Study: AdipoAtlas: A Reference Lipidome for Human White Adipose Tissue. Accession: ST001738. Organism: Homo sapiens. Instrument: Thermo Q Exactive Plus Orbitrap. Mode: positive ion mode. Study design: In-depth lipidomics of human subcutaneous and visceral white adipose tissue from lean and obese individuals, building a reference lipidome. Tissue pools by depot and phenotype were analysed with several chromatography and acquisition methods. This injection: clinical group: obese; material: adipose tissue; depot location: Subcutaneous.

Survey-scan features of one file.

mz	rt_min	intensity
228.984	6.00	1.3e6
444.960	6.00	1.2e6
468.971	6.00	1.2e6
490.963	6.00	1.1e6
435.979	6.00	9.6e5
530.982	6.00	9.3e5
517.982	6.00	9.1e5
526.964	6.00	9.0e5
408.960	6.00	8.9e5
768.447	6.00	7.5e5
599.985	6.00	7.1e5
446.956	6.00	6.7e5
326.957	6.00	6.6e5
186.990	6.00	2.7e6
982.972	6.00	1.8e6
329.007	6.00	1.8e6
554.973	6.00	1.5e6
686.955	6.00	1.4e6
850.961	6.00	1.1e6
572.966	6.00	9.9e5
411.010	6.00	8.8e5
364.953	6.00	8.7e5
727.957	6.00	8.7e5
612.985	6.00	8.1e5
479.246	6.00	4.9e5
410.957	6.00	3.7e5
690.969	6.00	3.4e5
719.480	6.01	1.1e6
556.996	6.01	6.6e5
840.011	6.01	6.2e5
633.968	6.01	4.2e5
677.977	6.02	2.5e6
268.986	6.02	2.5e6
667.488	6.02	2.3e6
911.007	6.02	1.6e6
1077.002	6.02	1.6e6
800.982	6.02	1.4e6
654.959	6.02	1.2e6
795.010	6.02	1.2e6
993.010	6.02	1.1e6
608.967	6.02	1.0e6
760.482	6.02	9.4e5
493.013	6.02	7.8e5
269.013	6.03	2.1e6
953.997	6.03	2.0e6
672.997	6.03	1.9e6
596.476	6.03	1.5e6
713.007	6.03	1.4e6
268.980	6.03	1.4e6
269.015	6.03	1.4e6
1064.975	6.03	1.3e6
1091.035	6.03	1.3e6
764.024	6.03	1.2e6
350.986	6.03	1.1e6
1159.005	6.03	1.1e6
837.003	6.03	1.0e6
427.991	6.03	8.8e5
681.988	6.03	7.3e5
881.013	6.03	7.1e5
432.979	6.03	6.0e5
836.514	6.03	5.5e5
790.493	6.04	1.5e6
436.012	6.04	1.4e6
354.009	6.04	1.4e6
1061.695	6.04	1.3e6
502.981	6.04	1.1e6
762.521	6.04	1.0e6
952.357	6.04	9.5e5
754.009	6.04	9.3e5
501.995	6.04	8.6e5
632.977	6.04	6.9e5
572.956	6.04	6.7e5
923.986	6.04	5.9e5
666.001	6.04	5.7e5
747.001	6.05	2.1e6
754.999	6.05	1.8e6
340.057	6.05	1.7e6
600.018	6.05	1.5e6
1036.502	6.05	1.3e6
882.985	6.05	7.9e5
1164.024	6.05	7.9e5
529.024	6.05	7.5e5
201.011	6.05	7.5e5
301.141	6.05	7.4e5
1118.003	6.06	1.5e6
959.017	6.06	1.3e6
277.098	6.06	1.1e6
1117.032	6.06	1.0e6
928.031	6.06	9.2e5
758.008	6.06	8.2e5
759.980	6.06	2.0e6
979.692	6.06	1.3e6
556.009	6.06	1.1e6
238.067	6.06	1.0e6
841.591	6.06	7.7e5
1118.504	6.06	7.3e5
351.216	6.06	5.6e5
994.998	6.07	1.9e6
708.489	6.07	1.9e6
1034.694	6.07	1.7e6
